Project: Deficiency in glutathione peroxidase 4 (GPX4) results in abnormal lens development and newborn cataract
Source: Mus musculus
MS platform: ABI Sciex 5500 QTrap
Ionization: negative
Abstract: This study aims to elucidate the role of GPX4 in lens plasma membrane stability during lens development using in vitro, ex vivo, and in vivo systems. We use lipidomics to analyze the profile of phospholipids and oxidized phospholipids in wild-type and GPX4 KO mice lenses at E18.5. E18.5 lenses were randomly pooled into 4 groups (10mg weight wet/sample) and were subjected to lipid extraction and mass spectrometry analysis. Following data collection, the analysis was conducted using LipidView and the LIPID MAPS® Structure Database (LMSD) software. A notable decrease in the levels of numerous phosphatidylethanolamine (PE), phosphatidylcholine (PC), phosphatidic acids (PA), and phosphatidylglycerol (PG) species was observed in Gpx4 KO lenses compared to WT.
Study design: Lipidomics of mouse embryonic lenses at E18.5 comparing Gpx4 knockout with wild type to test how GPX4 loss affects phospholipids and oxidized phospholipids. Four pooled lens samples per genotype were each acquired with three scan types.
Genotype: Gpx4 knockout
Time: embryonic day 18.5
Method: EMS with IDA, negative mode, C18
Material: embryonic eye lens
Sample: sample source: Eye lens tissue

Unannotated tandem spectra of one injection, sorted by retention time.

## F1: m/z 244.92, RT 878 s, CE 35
244.52 [100], 224.40 [45], 180.46 [44], 204.27 [26], 184.48 [22], 216.33 [12],
198.54 [9], 128.40 [6], 196.46 [4], 204.79 [4], 140.60 [4], 175.08 [3],
178.50 [3], 208.61 [3], 146.57 [3], 229.17 [3], 200.08 [2], 132.17 [2],
164.71 [2], 176.48 [1], 126.24 [1]

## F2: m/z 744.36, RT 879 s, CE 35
280.60 [100], 254.57 [62], 744.35 [23], 491.46 [12], 282.58 [12], 479.71 [10],
505.63 [8], 374.04 [7], 490.37 [5], 318.29 [5], 532.56 [5], 499.46 [4],
704.74 [4], 457.56 [3], 506.18 [3], 583.66 [3], 679.82 [3], 494.61 [2],
500.25 [2], 433.14 [2], 683.58 [2]

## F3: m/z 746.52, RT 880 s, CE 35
254.55 [100], 282.60 [31], 366.46 [29], 376.59 [24], 398.33 [22], 338.42 [21],
255.60 [17], 460.50 [17], 347.55 [12], 324.39 [10], 426.39 [10], 361.84 [9],
397.64 [9], 370.38 [7], 454.34 [7], 344.61 [5], 352.41 [5], 392.19 [5],
402.45 [5], 640.77 [5], 350.10 [3], 382.38 [3]

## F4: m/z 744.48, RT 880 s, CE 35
254.60 [100], 280.59 [33], 280.98 [19], 308.19 [10], 417.63 [8], 558.82 [3],
282.48 [3]

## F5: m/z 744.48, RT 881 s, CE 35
280.64 [100], 254.52 [40], 744.39 [23], 479.64 [11], 640.44 [7], 281.49 [5],
560.55 [5], 461.64 [4], 282.46 [4], 300.29 [4], 344.28 [4], 490.47 [3],
724.58 [3], 406.75 [3], 414.24 [3], 426.22 [3], 358.20 [2], 360.72 [2],
588.41 [2], 704.79 [2], 375.34 [2], 664.76 [2]

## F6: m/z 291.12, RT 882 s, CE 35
186.19 [100], 262.56 [90], 270.47 [61], 250.37 [52], 166.32 [32], 206.42 [32],
210.24 [30], 230.38 [30], 291.46 [24], 204.28 [23], 218.85 [21], 226.13 [21],
246.60 [18], 222.37 [16], 202.50 [12], 200.43 [10], 174.36 [8], 190.20 [8],
130.23 [7], 184.52 [6], 207.09 [5], 164.18 [5]

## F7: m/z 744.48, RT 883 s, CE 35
280.62 [100], 744.29 [42], 254.63 [33], 479.95 [21], 281.89 [19], 332.19 [11],
505.86 [10], 382.32 [7], 636.72 [7], 580.39 [6], 584.43 [5], 459.89 [4],
472.65 [4], 354.42 [2], 560.54 [2], 596.46 [2], 698.10 [2], 301.41 [2],
455.61 [2], 724.65 [2], 390.30 [1]

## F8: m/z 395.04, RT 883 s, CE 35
334.39 [100], 354.36 [66], 314.43 [57], 374.46 [44], 316.14 [40], 306.49 [31],
310.30 [14], 328.52 [14], 256.59 [12], 284.28 [11], 270.34 [11], 250.32 [9],
268.50 [7], 326.28 [7], 210.72 [6], 248.39 [6], 330.43 [6], 107.97 [5],
226.38 [5], 346.40 [5], 347.11 [5], 202.46 [5]

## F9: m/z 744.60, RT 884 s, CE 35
280.63 [100], 254.53 [66], 505.83 [30], 479.73 [21], 450.41 [20], 704.70 [13],
328.57 [12], 744.30 [11], 282.68 [10], 478.80 [10], 362.52 [9], 454.35 [8],
604.64 [8], 281.55 [7], 476.41 [7], 468.50 [5], 558.42 [5], 477.62 [5],
664.46 [5], 282.22 [4], 354.36 [4], 452.73 [4]

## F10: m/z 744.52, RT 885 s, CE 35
280.47 [100], 744.13 [91], 254.67 [70], 435.00 [32], 281.73 [24], 282.68 [17],
309.09 [17], 479.86 [15], 505.97 [15], 420.18 [12], 460.49 [12], 354.31 [9],
461.59 [9], 524.69 [9], 541.30 [9], 255.51 [8], 308.64 [6], 684.66 [3]

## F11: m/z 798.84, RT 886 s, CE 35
308.85 [100], 570.54 [90], 398.23 [83], 340.08 [62], 534.15 [62], 548.70 [62],
594.54 [38], 281.69 [34], 302.44 [34], 436.56 [31], 400.35 [28], 446.94 [28],
592.58 [28], 778.87 [24], 554.52 [21], 674.62 [21], 303.64 [17], 334.94 [17],
518.62 [17], 532.42 [17], 391.50 [14], 416.30 [14]

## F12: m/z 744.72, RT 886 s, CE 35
280.65 [100], 254.66 [56], 479.83 [45], 744.65 [35], 282.60 [21], 684.70 [21],
400.30 [20], 580.46 [19], 485.28 [15], 281.78 [12], 305.37 [10], 564.71 [10],
494.76 [9], 430.36 [8], 434.54 [7], 618.55 [7], 392.33 [7], 478.80 [7],
350.56 [6], 358.29 [6], 470.42 [6], 484.34 [6]

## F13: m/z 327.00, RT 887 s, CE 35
306.39 [100], 242.41 [74], 286.32 [44], 246.23 [33], 202.71 [23], 266.30 [22],
134.23 [15], 194.37 [14], 299.16 [14], 308.69 [12], 182.25 [10], 222.59 [10],
124.68 [5], 152.35 [5], 154.59 [5], 162.36 [5], 250.63 [5], 168.65 [5],
280.80 [5], 112.44 [4], 267.36 [4], 238.19 [4]

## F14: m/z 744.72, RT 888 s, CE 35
280.58 [100], 254.67 [60], 644.68 [27], 282.60 [22], 744.81 [22], 512.52 [20],
464.52 [20], 412.42 [19], 479.72 [19], 524.58 [17], 498.41 [16], 584.66 [14],
724.67 [14], 376.47 [13], 505.85 [13], 516.39 [13], 354.45 [12], 372.27 [11],
684.63 [11], 484.26 [9], 416.49 [8], 580.58 [8]

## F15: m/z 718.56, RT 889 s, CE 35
254.69 [100], 718.46 [26], 508.43 [13], 479.67 [11], 454.32 [9], 598.64 [8],
554.64 [7], 474.47 [6], 314.34 [6], 446.40 [6], 282.60 [5], 494.52 [5],
698.56 [4], 364.34 [4], 427.40 [4], 578.65 [4], 338.17 [3], 360.29 [3],
522.46 [3], 594.76 [3], 416.55 [3], 440.50 [3]

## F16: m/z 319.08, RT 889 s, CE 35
298.20 [100], 214.39 [61], 194.35 [32], 278.43 [25], 254.30 [23], 238.38 [21],
170.33 [19], 210.52 [19], 186.40 [17], 182.43 [16], 276.26 [15], 234.24 [14],
258.35 [14], 204.50 [11], 299.07 [8], 166.41 [7], 128.40 [6], 252.24 [6],
255.07 [6], 290.36 [6], 202.49 [5], 212.32 [5]

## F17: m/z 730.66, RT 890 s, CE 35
254.60 [100], 491.85 [75], 730.64 [35], 526.46 [26], 650.64 [18], 402.62 [17],
474.57 [15], 398.64 [12], 586.71 [12], 358.51 [12], 564.52 [12], 590.64 [12],
684.77 [12], 389.29 [11], 420.60 [11], 473.81 [11], 570.53 [11], 384.48 [10],
255.57 [9], 506.63 [9], 320.52 [9], 332.52 [9]

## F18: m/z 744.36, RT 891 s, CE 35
280.59 [100], 744.24 [84], 254.68 [63], 505.92 [38], 282.64 [20], 416.38 [13],
603.46 [13], 577.59 [9], 724.61 [9], 479.81 [8], 623.43 [8], 560.51 [7],
584.57 [6], 385.30 [5], 255.24 [4], 475.38 [4], 359.55 [3], 317.22 [2],
508.02 [2], 564.66 [2], 624.66 [2]

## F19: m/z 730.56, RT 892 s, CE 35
402.70 [100], 254.62 [85], 380.45 [74], 492.02 [51], 360.33 [49], 406.45 [44],
526.55 [42], 364.67 [37], 452.35 [34], 372.72 [33], 478.44 [30], 476.52 [27],
427.37 [25], 403.41 [23], 466.55 [23], 384.70 [21], 454.52 [19], 546.34 [18],
288.31 [16], 340.25 [16], 444.40 [16], 464.71 [16]

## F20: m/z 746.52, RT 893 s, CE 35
254.51 [100], 494.32 [43], 526.32 [39], 432.55 [36], 408.49 [31], 424.56 [31],
282.58 [30], 370.42 [30], 255.52 [27], 352.24 [27], 502.52 [27], 410.06 [24],
280.52 [21], 396.46 [18], 481.68 [18], 430.34 [15], 476.74 [15], 520.52 [15],
402.34 [13], 485.39 [13], 398.52 [12], 440.38 [12]

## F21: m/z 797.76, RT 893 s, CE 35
797.36 [100], 423.24 [3], 431.40 [3], 330.33 [2], 448.80 [2], 547.67 [2],
757.99 [2], 473.47 [1], 494.29 [1], 460.56 [1], 471.45 [1], 480.62 [1],
404.49 [1], 447.31 [1], 465.42 [1], 467.52 [1], 597.53 [1], 717.61 [1],
548.44 [1], 573.56 [1], 647.66 [1]

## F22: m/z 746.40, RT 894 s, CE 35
254.63 [100], 282.61 [79], 255.45 [38], 746.12 [26], 646.92 [19], 435.42 [17],
541.56 [16], 685.78 [16], 507.88 [13], 498.54 [12], 491.46 [9], 601.63 [9],
645.67 [9], 309.49 [6], 370.45 [6], 508.40 [6], 622.23 [6], 397.37 [5],
427.13 [5], 440.47 [5], 573.51 [5], 606.46 [4]

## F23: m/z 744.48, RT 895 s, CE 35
280.56 [100], 254.69 [94], 744.15 [55], 282.51 [43], 479.77 [40], 255.58 [14],
380.46 [14], 624.48 [10], 416.33 [8], 308.61 [7], 505.82 [5], 477.66 [2]

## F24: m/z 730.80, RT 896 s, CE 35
491.76 [100], 254.59 [69], 730.73 [66], 362.15 [48], 418.47 [39], 420.36 [36],
670.60 [34], 309.16 [33], 437.43 [26], 242.64 [25], 465.38 [25], 590.62 [25],
690.56 [25], 372.40 [23], 710.70 [23], 314.45 [20], 356.40 [20], 364.13 [20],
280.42 [18], 500.45 [18], 630.55 [18], 458.35 [16]

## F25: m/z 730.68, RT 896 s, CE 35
491.82 [100], 254.46 [82], 730.39 [31], 402.80 [17], 582.08 [17], 630.72 [17],
438.36 [15], 465.73 [15], 522.44 [13], 670.67 [13], 710.85 [13], 506.57 [13],
442.55 [12], 610.60 [11], 450.36 [10], 464.63 [10], 460.46 [9], 622.41 [9],
418.34 [8], 466.80 [7], 473.72 [7], 570.60 [7]

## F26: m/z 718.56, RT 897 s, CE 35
254.65 [100], 479.92 [40], 718.69 [24], 440.69 [15], 484.08 [10], 578.55 [10],
658.70 [9], 255.26 [9], 402.59 [7], 698.68 [7], 422.41 [5], 432.41 [5],
574.61 [5], 478.44 [4], 408.48 [3], 420.63 [3], 466.37 [3], 510.55 [3],
554.52 [3], 454.44 [2], 492.48 [2], 618.70 [2]

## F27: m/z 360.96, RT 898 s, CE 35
340.48 [100], 320.43 [43], 300.57 [38], 301.47 [24], 292.48 [19], 312.47 [18],
318.50 [18], 314.60 [14], 235.45 [14], 276.44 [14], 260.49 [10], 272.49 [8],
316.57 [7], 206.32 [7], 216.34 [6], 254.52 [6], 192.77 [5], 234.22 [5],
236.20 [2], 214.80 [2], 264.82 [2], 296.26 [2]

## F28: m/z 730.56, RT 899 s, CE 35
254.48 [100], 491.74 [84], 730.42 [55], 402.62 [25], 473.76 [25], 280.56 [21],
710.64 [16], 546.61 [15], 466.43 [14], 502.45 [14], 586.66 [13], 374.38 [10],
419.37 [10], 606.59 [9], 418.36 [8], 581.50 [8], 644.62 [8], 446.50 [8],
444.37 [8], 456.19 [8], 464.77 [8], 506.51 [8]

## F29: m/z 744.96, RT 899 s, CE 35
744.82 [100], 584.77 [94], 280.61 [65], 480.58 [63], 638.52 [58], 340.32 [54],
254.42 [48], 422.43 [48], 416.58 [46], 560.52 [46], 500.47 [42], 452.82 [40],
516.71 [40], 326.19 [38], 442.34 [37], 564.42 [35], 520.41 [33], 314.40 [31],
342.44 [29], 386.28 [29], 544.34 [29], 724.56 [29]

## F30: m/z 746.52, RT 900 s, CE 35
254.58 [100], 746.37 [52], 507.80 [45], 282.57 [37], 542.66 [34], 622.54 [27],
562.67 [22], 435.57 [19], 460.75 [19], 280.62 [18], 686.28 [18], 454.51 [16],
582.60 [15], 358.47 [13], 388.35 [13], 496.53 [12], 726.74 [11], 508.35 [10],
518.30 [10], 546.42 [10], 434.52 [9], 606.62 [9]

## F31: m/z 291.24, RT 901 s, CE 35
186.34 [100], 262.57 [100], 270.36 [52], 250.35 [40], 206.52 [32], 230.29 [19],
204.36 [16], 210.41 [15], 202.49 [12], 242.14 [12], 246.52 [12], 161.40 [12],
244.60 [12], 167.10 [11], 226.31 [8], 140.26 [6], 174.33 [6], 182.36 [6],
218.04 [6], 166.17 [4], 248.30 [2], 134.13 [1]

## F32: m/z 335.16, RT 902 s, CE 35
314.41 [100], 294.33 [43], 210.31 [30], 315.28 [27], 230.36 [21], 306.47 [17],
266.43 [16], 274.10 [14], 226.34 [11], 246.59 [11], 316.24 [11], 152.46 [10],
190.10 [9], 274.57 [9], 319.36 [9], 182.34 [8], 250.44 [8], 228.94 [7],
224.08 [7], 234.22 [7], 270.45 [7], 148.34 [6]

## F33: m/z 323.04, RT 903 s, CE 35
302.44 [100], 198.45 [70], 282.50 [66], 218.41 [54], 178.45 [41], 238.27 [23],
242.42 [20], 276.73 [20], 214.25 [18], 192.50 [17], 236.61 [16], 262.44 [16],
216.44 [11], 155.10 [11], 303.53 [10], 194.10 [8], 234.45 [8], 112.19 [7],
258.72 [7], 168.08 [7], 228.64 [7], 222.27 [6]

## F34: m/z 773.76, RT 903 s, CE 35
308.63 [100], 309.65 [87], 508.82 [84], 753.84 [79], 281.30 [76], 280.69 [66],
255.72 [47], 669.36 [47], 282.68 [42], 463.35 [42], 302.52 [29], 408.53 [26],
254.74 [24], 479.76 [24], 546.84 [24], 649.58 [24], 339.72 [21], 407.44 [21],
529.33 [21], 713.74 [21], 311.14 [16], 413.20 [13]

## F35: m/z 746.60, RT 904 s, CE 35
254.57 [100], 507.80 [54], 746.24 [50], 282.71 [30], 666.76 [27], 706.50 [23],
562.64 [22], 431.88 [21], 586.56 [21], 346.53 [16], 598.61 [16], 338.28 [15],
502.40 [15], 308.30 [14], 438.43 [14], 514.48 [14], 303.96 [12], 329.76 [12],
496.68 [12], 726.75 [12], 582.52 [11], 314.47 [10]

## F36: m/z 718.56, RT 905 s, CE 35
254.60 [100], 470.37 [30], 422.28 [25], 718.20 [20], 334.62 [17], 402.50 [15],
514.45 [15], 356.76 [13], 435.42 [13], 412.28 [11], 426.53 [11], 494.50 [11],
632.59 [11], 638.54 [11], 424.47 [9], 466.35 [9], 327.51 [8], 337.29 [8],
414.45 [8], 336.53 [7], 408.30 [7], 404.48 [6]

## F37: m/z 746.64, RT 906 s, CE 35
254.59 [100], 746.45 [53], 582.57 [50], 282.87 [48], 507.81 [30], 666.60 [18],
686.67 [17], 280.52 [15], 466.44 [15], 398.49 [12], 402.14 [12], 542.57 [12],
460.41 [12], 502.43 [12], 458.54 [11], 434.40 [10], 480.46 [10], 646.59 [10],
706.80 [10], 396.49 [8], 442.37 [8], 344.52 [8]

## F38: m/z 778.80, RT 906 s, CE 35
254.57 [100], 479.78 [93], 718.12 [73], 778.77 [6], 461.80 [5], 256.56 [4],
342.66 [4], 592.38 [4], 318.26 [4], 480.70 [4], 340.35 [3], 554.52 [3],
698.64 [3], 678.66 [3], 316.26 [2], 432.39 [2], 512.29 [2], 632.45 [2],
658.70 [2], 414.46 [1], 449.42 [1], 472.68 [1]

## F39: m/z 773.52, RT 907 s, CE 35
281.83 [100], 305.30 [82], 280.75 [48], 449.40 [48], 467.55 [45], 429.41 [36],
613.59 [33], 441.50 [30], 309.67 [27], 283.56 [24], 462.36 [24], 388.33 [21],
418.27 [21], 773.32 [21], 385.41 [18], 513.29 [18], 354.52 [15], 456.46 [15],
542.54 [15], 400.26 [12], 403.32 [12], 317.49 [9]

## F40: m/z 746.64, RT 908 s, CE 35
282.60 [100], 746.32 [86], 254.46 [78], 255.06 [40], 435.75 [40], 502.47 [36],
507.72 [36], 562.50 [33], 606.78 [32], 666.55 [32], 706.54 [32], 458.31 [26],
582.80 [25], 298.31 [21], 456.42 [18], 474.41 [18], 538.54 [18], 542.43 [18],
504.53 [17], 522.43 [17], 408.48 [16], 580.46 [15]

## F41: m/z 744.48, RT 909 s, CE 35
280.48 [100], 254.61 [72], 744.22 [37], 479.75 [29], 282.66 [28], 461.76 [13],
390.26 [10], 554.76 [10], 488.04 [8], 505.71 [8], 432.36 [7], 450.36 [7],
480.48 [7], 492.59 [7], 448.37 [5], 430.59 [3], 474.57 [3], 476.19 [3],
602.55 [3], 724.65 [3], 359.46 [2], 643.62 [2]

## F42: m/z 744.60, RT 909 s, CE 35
280.56 [100], 479.85 [91], 254.61 [86], 744.58 [50], 362.52 [25], 560.63 [25],
282.63 [18], 477.60 [16], 306.62 [8], 310.58 [8], 350.31 [8], 436.44 [8],
540.50 [8], 558.84 [8], 644.73 [8], 418.51 [7], 442.27 [6], 578.64 [6],
430.46 [4], 600.66 [4], 356.19 [3], 502.53 [3]

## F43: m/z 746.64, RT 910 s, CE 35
254.64 [100], 746.43 [73], 434.65 [38], 282.71 [31], 522.60 [31], 666.83 [31],
380.48 [28], 542.45 [20], 435.63 [17], 281.61 [14], 424.37 [13], 442.44 [13],
498.46 [13], 562.57 [12], 432.24 [10], 440.47 [10], 386.61 [9], 502.53 [9],
507.80 [9], 508.30 [9], 598.47 [8], 520.62 [7]

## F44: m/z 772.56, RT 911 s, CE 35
280.65 [100], 772.31 [92], 308.69 [32], 282.39 [24], 281.27 [21], 544.56 [15],
507.68 [14], 568.61 [13], 374.40 [11], 254.80 [10], 525.50 [10], 459.72 [9],
372.42 [8], 385.11 [8], 426.40 [7], 402.24 [6], 534.31 [6], 283.04 [6],
474.38 [6], 457.49 [5], 461.80 [4], 548.42 [4]

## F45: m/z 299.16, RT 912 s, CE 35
196.33 [100], 238.40 [85], 154.33 [28], 154.91 [5], 278.48 [4], 235.96 [3],
194.25 [3], 210.67 [2], 252.81 [2], 254.94 [2], 170.50 [2], 118.08 [2],
218.49 [2], 178.28 [1], 136.22 [1], 258.53 [1]

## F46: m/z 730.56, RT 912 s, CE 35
254.66 [100], 491.77 [88], 730.82 [37], 730.33 [26], 402.72 [20], 464.38 [18],
436.43 [17], 473.67 [17], 280.51 [16], 630.46 [16], 480.41 [15], 546.55 [12],
558.58 [12], 610.59 [11], 400.22 [10], 433.27 [10], 482.40 [10], 523.26 [10],
336.37 [9], 486.43 [9], 690.53 [9], 253.82 [7]

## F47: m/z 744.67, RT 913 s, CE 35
280.63 [100], 254.49 [66], 282.57 [36], 704.64 [29], 744.72 [25], 479.78 [22],
620.64 [20], 400.28 [17], 478.68 [17], 492.54 [15], 624.43 [15], 414.24 [14],
510.24 [14], 281.44 [13], 388.46 [9], 430.37 [9], 520.53 [8], 560.52 [8],
654.55 [7], 252.49 [6], 336.54 [6], 450.45 [6]

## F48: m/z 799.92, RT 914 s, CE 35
507.72 [100], 367.20 [90], 433.14 [86], 527.34 [81], 599.85 [71], 336.83 [67],
359.37 [62], 615.42 [57], 781.68 [57], 387.28 [52], 447.26 [48], 487.39 [48],
357.48 [38], 513.69 [38], 322.21 [29], 467.59 [29], 555.48 [29], 667.61 [29],
719.69 [29], 492.50 [24], 575.52 [19], 651.82 [19]

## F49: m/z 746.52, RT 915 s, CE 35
254.55 [100], 746.67 [36], 507.88 [25], 282.61 [15], 281.40 [15], 306.42 [15],
522.44 [15], 330.39 [12], 320.47 [10], 435.64 [10], 257.79 [10], 492.70 [9],
255.44 [8], 280.78 [8], 340.37 [8], 481.63 [8], 552.82 [8], 666.67 [8],
686.66 [8], 474.38 [7], 600.84 [7], 424.45 [6]

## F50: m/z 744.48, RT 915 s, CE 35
254.64 [100], 280.69 [87], 744.48 [59], 282.70 [35], 378.36 [35], 308.57 [21],
479.75 [20], 505.79 [20], 344.43 [18], 500.58 [16], 724.66 [16], 371.42 [14],
538.53 [13], 421.61 [12], 498.50 [11], 432.36 [9], 523.23 [9], 664.63 [9],
494.29 [8], 540.37 [8], 684.51 [8], 442.63 [7]

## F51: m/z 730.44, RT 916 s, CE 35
491.80 [100], 730.30 [53], 254.45 [50], 473.82 [25], 711.12 [21], 402.69 [18],
394.68 [15], 462.74 [15], 486.48 [14], 370.21 [12], 406.46 [10], 403.20 [9],
255.39 [6], 366.50 [6], 544.51 [5], 371.93 [5], 410.21 [5], 548.45 [5],
589.46 [5], 308.62 [4], 464.40 [3], 540.48 [3]

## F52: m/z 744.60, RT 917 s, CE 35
280.63 [100], 254.67 [65], 416.38 [28], 374.62 [22], 744.29 [20], 684.71 [17],
505.90 [15], 281.28 [13], 480.37 [12], 524.76 [12], 401.55 [11], 440.52 [11],
392.49 [11], 478.29 [9], 479.75 [8], 604.46 [8], 388.49 [8], 594.77 [8],
342.44 [6], 364.35 [6], 576.55 [5], 704.67 [5]

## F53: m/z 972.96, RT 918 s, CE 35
338.28 [100], 592.22 [67], 619.20 [67], 788.70 [59], 608.88 [44], 748.80 [44],
552.56 [41], 342.72 [33], 632.87 [33], 932.88 [30], 488.33 [22], 546.44 [19],
682.60 [19], 380.28 [15], 512.40 [15], 576.54 [15], 686.74 [15], 452.34 [7],
892.74 [7]

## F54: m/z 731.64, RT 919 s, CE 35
491.80 [100], 255.70 [90], 731.58 [75], 492.73 [62], 254.71 [51], 691.84 [43],
402.64 [37], 711.73 [36], 463.31 [34], 423.37 [31], 543.49 [31], 671.77 [31],
309.64 [29], 651.61 [29], 474.82 [28], 464.88 [26], 439.73 [25], 591.57 [24],
352.99 [22], 545.71 [20], 418.32 [19], 481.45 [19]

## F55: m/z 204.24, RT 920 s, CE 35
183.50 [100], 204.31 [46], 175.40 [43], 156.20 [41], 159.10 [28], 117.30 [26],
143.32 [18], 119.39 [16], 163.66 [16], 118.34 [15], 188.28 [14], 157.43 [14],
125.26 [11], 139.28 [11], 185.31 [9], 116.16 [7], 170.06 [7], 155.23 [6]

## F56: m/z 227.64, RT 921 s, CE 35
227.46 [100], 166.62 [7], 163.34 [5], 143.39 [5], 207.48 [4], 183.46 [4],
179.43 [3], 167.25 [2], 185.35 [2], 210.48 [2], 139.32 [1], 180.21 [1],
197.04 [1], 187.35 [1], 199.29 [1], 210.90 [1], 116.11 [1], 111.14 [1]

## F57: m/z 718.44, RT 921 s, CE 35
254.55 [100], 718.51 [42], 479.81 [26], 618.55 [24], 378.30 [23], 526.68 [19],
552.42 [15], 409.42 [13], 352.40 [11], 532.53 [11], 698.72 [11], 282.70 [9],
550.43 [9], 338.30 [8], 400.45 [8], 453.29 [7], 482.69 [7], 512.56 [7],
255.35 [6], 300.43 [6], 387.48 [6], 534.47 [6]

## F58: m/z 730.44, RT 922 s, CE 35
491.76 [100], 254.60 [67], 473.66 [59], 730.66 [25], 402.93 [18], 730.16 [18],
456.57 [17], 352.68 [15], 406.24 [13], 372.21 [12], 255.84 [12], 280.65 [12],
486.48 [12], 584.57 [12], 650.83 [12], 391.54 [11], 320.08 [10], 502.42 [10],
308.47 [9], 322.23 [8], 380.31 [8], 401.64 [8]

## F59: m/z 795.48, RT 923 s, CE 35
795.36 [100], 510.79 [10], 426.44 [8], 330.74 [8], 530.58 [7], 434.49 [7],
486.62 [7], 507.64 [6], 331.60 [6], 466.63 [6], 775.71 [5], 420.26 [5],
462.51 [4], 749.18 [4], 755.65 [4], 402.24 [4], 734.79 [4], 655.61 [4],
691.72 [4], 745.25 [4], 282.64 [4], 562.63 [4]

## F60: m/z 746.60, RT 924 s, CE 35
254.71 [100], 282.58 [93], 746.46 [91], 626.65 [42], 507.74 [39], 562.51 [27],
586.49 [27], 255.51 [24], 418.41 [22], 308.38 [20], 602.67 [20], 542.43 [20],
502.66 [19], 666.61 [19], 706.54 [19], 582.55 [18], 540.41 [17], 726.71 [17],
382.23 [16], 460.48 [16], 492.48 [16], 378.46 [16]

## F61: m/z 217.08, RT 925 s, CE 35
156.34 [100], 196.33 [91], 176.51 [35], 152.37 [33], 217.33 [24], 154.47 [19],
197.14 [18], 172.22 [18], 158.28 [15], 110.61 [14], 108.49 [11], 128.04 [10],
166.80 [9], 198.26 [8], 148.21 [7], 155.33 [7], 170.37 [7], 112.25 [7],
125.11 [6], 202.20 [5], 201.05 [3], 174.22 [2]

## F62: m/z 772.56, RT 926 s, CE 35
772.24 [100], 280.60 [78], 308.57 [75], 507.84 [29], 310.56 [23], 478.41 [18],
309.50 [15], 488.44 [13], 374.86 [12], 732.61 [12], 498.12 [12], 752.69 [11],
470.34 [10], 282.60 [9], 469.42 [9], 574.49 [9], 608.52 [9], 652.77 [8],
306.53 [8], 386.30 [8], 396.53 [8], 432.07 [8]

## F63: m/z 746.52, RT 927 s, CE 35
254.54 [100], 282.73 [56], 600.69 [50], 448.46 [44], 746.41 [43], 434.29 [41],
300.60 [40], 496.86 [35], 454.56 [31], 396.43 [29], 422.31 [28], 472.70 [25],
582.64 [25], 706.69 [25], 280.34 [24], 423.49 [24], 646.56 [24], 281.76 [22],
428.79 [22], 686.88 [22], 308.63 [21], 662.68 [21]
